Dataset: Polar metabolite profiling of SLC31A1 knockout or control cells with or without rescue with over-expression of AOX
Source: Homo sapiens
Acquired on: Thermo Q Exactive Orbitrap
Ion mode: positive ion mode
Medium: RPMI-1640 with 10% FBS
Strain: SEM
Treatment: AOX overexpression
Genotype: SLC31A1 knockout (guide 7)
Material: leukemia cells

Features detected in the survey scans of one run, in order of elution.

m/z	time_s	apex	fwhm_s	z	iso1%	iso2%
485.091	673	3.7e4	20	-	-	-
207.125	673	3.1e4	41	-	-	-
346.088	675	3.9e5	17	1	13	-
358.098	675	1.6e5	37	-	-	-
288.072	675	9.4e4	23	-	-	-
458.115	675	7.3e4	108	-	-	-
460.131	675	5.8e4	50	-	-	-
353.088	675	4.3e4	12	-	-	-
359.040	676	4.6e4	20	-	-	-
371.060	676	3.3e4	11	-	-	-
202.120	678	1.4e5	29	-	-	-
310.077	678	8.9e4	61	-	-	-
379.087	678	6.9e4	150	-	-	-
420.086	678	6.7e4	46	-	-	-
267.120	678	6.6e4	24	-	-	-
290.147	678	5.7e4	8	-	-	-
478.089	678	5.1e4	26	-	-	-
216.051	678	3.5e4	32	-	-	-
360.054	678	3.5e4	41	-	-	-
500.163	678	3.3e4	21	-	-	-
505.120	678	3.0e4	20	-	-	-
185.112	679	3.6e5	89	-	-	-
236.125	679	1.3e5	18	-	-	-
746.098	679	1.1e5	29	-	-	-
211.020	679	8.5e4	24	-	-	-
291.033	679	7.7e4	15	-	-	-
175.145	679	6.5e4	17	-	-	-
706.510	679	6.2e4	35	-	-	-
276.120	679	5.9e4	17	-	-	-
329.048	679	5.5e4	31	-	-	-
89.071	679	5.3e4	296	-	-	-
303.033	679	4.6e4	9	-	-	-
498.110	679	4.5e4	37	-	-	-
444.079	679	4.2e4	6	-	-	-
172.025	679	3.6e4	20	-	-	-
425.094	679	3.4e4	43	-	-	-
268.130	679	2.8e4	9	-	-	-
344.109	681	3.8e5	14	1	13	-
242.643	681	3.2e5	17	2	22	-
383.093	681	1.7e5	35	-	-	-
